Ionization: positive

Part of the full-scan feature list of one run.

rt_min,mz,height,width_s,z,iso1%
3.60,613.342,2.5e4,2,2,67
3.60,760.665,1.5e4,3,2,57
3.60,760.406,1.1e4,2,2,122
3.60,717.860,1.0e4,2,2,60
3.60,733.829,9.0e3,2,2,83
3.60,714.857,3.6e4,2,2,67
3.60,725.842,1.2e4,2,1,38
3.60,716.378,7.1e3,3,-,-
3.60,471.581,6.7e3,2,3,109
3.60,736.831,6.2e3,2,2,68
3.60,733.070,5.6e3,2,-,-
3.61,825.448,9.3e3,2,1,52
3.61,489.552,8.1e3,2,-,-
3.61,633.842,7.5e3,2,-,-
3.61,607.800,5.8e3,2,-,-
3.62,149.058,1.4e4,3,-,-
3.62,233.199,9.9e3,2,-,-
3.62,656.319,9.6e3,3,-,-
3.63,861.427,2.5e4,2,3,148
3.63,656.061,1.4e4,2,2,45
3.63,525.048,9.5e3,3,-,-
3.63,525.254,9.4e3,3,-,-
3.63,655.809,8.5e3,2,-,-
3.63,525.453,5.9e3,2,-,-
3.63,524.853,7.3e3,3,-,-
3.64,736.148,3.6e4,2,1,41
3.64,745.887,1.2e4,3,2,47
3.64,746.134,9.4e3,2,-,-
3.64,981.191,8.5e3,2,3,157
3.64,597.109,8.1e3,2,-,-
3.64,596.712,6.3e3,2,-,-
3.64,787.089,6.1e3,2,-,-
3.64,597.308,6.0e3,2,-,-
3.64,745.633,6.0e3,2,1,48
3.64,596.909,9.2e3,2,-,-
3.64,786.423,7.1e3,2,1,44
3.65,788.929,2.6e4,2,2,61
3.65,789.184,2.5e4,2,-,-
3.65,788.679,1.5e4,2,1,47
3.65,456.185,8.6e3,2,2,47
3.65,724.385,6.0e3,3,2,55
3.65,670.855,5.5e3,3,-,-
3.65,768.420,1.1e4,3,-,-
3.65,768.257,7.6e3,3,3,124
3.65,922.101,7.0e3,3,-,-
3.65,921.706,6.9e3,2,-,-
3.65,768.760,6.5e3,3,-,-
3.66,921.906,7.5e3,3,-,-
3.67,758.409,6.4e3,3,3,114
3.67,764.417,1.2e4,2,1,16
3.68,737.732,2.9e4,2,-,-
3.68,885.081,2.7e4,2,-,-
3.68,737.063,2.0e4,2,1,39
3.68,885.283,1.6e4,2,-,-
3.68,917.292,1.4e4,2,-,-
3.68,764.405,1.4e4,3,1,14
3.68,743.727,1.3e4,2,3,67
3.68,917.089,1.2e4,2,-,-
3.68,916.888,9.4e3,2,-,-
3.68,743.561,9.0e3,2,3,115
3.68,892.266,8.8e3,2,-,-
3.68,764.744,8.2e3,3,-,-
3.68,711.394,6.8e3,2,2,93
3.68,741.064,5.3e3,2,-,-
3.68,884.277,1.5e4,2,-,-
3.68,743.889,1.0e4,3,-,-
3.68,764.248,9.2e3,2,3,124
3.68,892.469,8.2e3,2,-,-
3.68,892.069,7.0e3,2,-,-
3.68,749.353,6.5e3,2,3,99
3.69,736.703,9.1e3,2,-,-
3.69,236.999,6.0e3,10,-,-
3.69,547.780,1.1e4,2,2,52
3.70,950.946,6.1e3,2,-,-
3.71,959.920,7.0e3,2,2,96
3.71,950.685,7.0e3,2,-,-
3.71,960.167,6.1e3,2,-,-
3.71,950.425,5.8e3,3,-,-
3.71,867.468,7.1e3,2,1,55
3.72,814.633,1.5e4,2,-,-
3.72,857.464,1.4e4,2,3,147
3.72,815.034,1.3e4,3,-,-
3.72,818.782,1.1e4,2,3,134
3.72,815.240,9.7e3,1,-,-
3.72,837.814,7.6e3,2,2,71
3.72,814.431,7.5e3,2,1,64
3.72,653.088,6.8e3,2,-,-
3.72,643.600,6.2e3,2,-,-
3.72,819.787,5.6e3,1,-,-
3.73,814.831,1.7e4,2,-,-
3.73,752.664,5.6e3,3,-,-
3.74,885.073,1.2e4,2,-,-
3.74,337.224,9.8e3,2,-,-
3.74,736.643,9.6e3,2,2,52
3.74,736.392,7.4e3,2,2,129
3.74,981.854,6.4e3,2,3,103
3.75,326.084,1.5e4,2,1,20
3.76,837.253,9.8e3,2,-,-
3.76,837.457,1.2e4,2,-,-
3.76,837.649,8.3e3,2,-,-
